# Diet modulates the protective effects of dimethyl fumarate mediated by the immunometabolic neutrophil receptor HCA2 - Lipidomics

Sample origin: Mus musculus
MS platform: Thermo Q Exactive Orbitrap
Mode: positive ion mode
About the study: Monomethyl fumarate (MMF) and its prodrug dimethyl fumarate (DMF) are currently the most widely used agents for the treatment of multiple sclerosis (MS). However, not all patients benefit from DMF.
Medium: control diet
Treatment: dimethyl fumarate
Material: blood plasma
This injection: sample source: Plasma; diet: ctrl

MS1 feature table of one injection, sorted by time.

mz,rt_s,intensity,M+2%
914.5866,726,2.5e6,-
836.5745,726,1.1e6,-
931.5773,726,5.4e5,-
827.6645,726,5.0e5,-
982.5748,726,4.7e5,-
904.5565,726,4.4e5,-
824.5363,726,3.9e5,-
1485.9175,726,3.4e5,-
746.6639,726,2.7e5,-
1050.5643,726,2.7e5,-
1000.7357,726,2.5e5,-
563.4654,728,5.2e5,-
850.6312,730,1.2e6,-
634.5415,730,9.9e5,-
804.5914,730,5.6e5,-
794.5722,730,5.2e5,-
617.5148,730,4.7e5,-
599.5042,730,3.1e5,-
746.5157,730,2.8e5,-
631.5663,730,2.6e5,-
639.4969,733,3.2e6,9
691.5286,733,1.7e6,17
770.5705,733,1.2e6,-
702.5447,733,1.1e6,11
686.5729,733,6.1e5,-
629.5512,733,5.2e5,-
792.5536,733,3.3e5,-
669.5460,733,3.2e5,-
724.5271,733,2.8e5,-
1385.0962,733,2.6e5,-
1634.1441,733,2.6e5,-
655.4700,733,2.2e5,-
1613.1658,733,2.1e5,-
637.5563,734,4.7e6,11
800.5604,734,3.8e6,13
822.5399,734,2.4e6,-
890.5275,734,1.0e6,-
958.5150,734,7.5e5,-
1477.1238,734,3.8e5,-
1556.1430,734,3.8e5,-
1026.5030,734,3.4e5,-
660.5571,737,4.8e6,10
643.5303,737,2.2e6,12
958.6905,737,2.0e6,24
625.5199,737,1.3e6,14
589.5559,737,1.2e6,-
589.4807,737,1.2e6,-
681.4860,737,1.1e6,-
679.4311,737,5.7e5,-
1308.0359,737,4.1e5,-
1411.1104,737,4.1e5,43
339.2891,737,3.6e5,-
1451.1069,737,3.5e5,68
688.5884,737,3.0e5,-
980.6731,737,2.6e5,-
549.4881,737,2.4e5,-
822.6364,740,7.2e6,-
844.6189,740,1.6e6,-
792.5888,740,1.5e6,-
1465.1212,740,1.4e6,48
886.5903,740,7.0e5,-
1578.1843,740,5.3e5,-
1462.1317,740,4.7e5,-
976.7366,740,4.3e5,-
728.5597,740,4.0e5,-
770.6062,743,9.0e6,-
984.7058,743,1.3e6,-
605.5503,743,6.8e5,-
1618.2118,743,4.7e5,-
1162.1970,743,3.8e5,-
392.2918,743,3.3e5,-
1503.1353,743,2.6e5,-
860.6137,746,9.0e6,-
774.5416,746,3.9e6,-
611.5401,746,2.6e6,-
1552.1712,746,1.4e6,57
1596.1330,746,1.3e6,46
1464.8948,746,1.1e6,90
1527.3699,746,7.6e5,-
2234.4572,746,7.6e5,81
864.5085,746,6.7e5,-
1576.1576,746,6.2e5,-
1594.8565,746,5.9e5,45
1279.8264,746,5.7e5,-
1622.2167,746,5.4e5,60
1415.1053,746,4.9e5,-
1515.8759,746,4.8e5,-
859.6658,746,4.8e5,-
1549.1722,746,4.0e5,-
1591.1891,746,3.8e5,-
1916.1763,746,3.8e5,-
1150.7063,746,3.7e5,-
1916.6801,746,3.7e5,-
1905.6894,746,3.5e5,-
1927.6668,746,3.1e5,-
1520.8568,746,3.1e5,-
932.4991,746,3.0e5,-
1565.1722,746,2.9e5,-
361.2731,746,2.8e5,-
829.6803,746,2.8e5,-
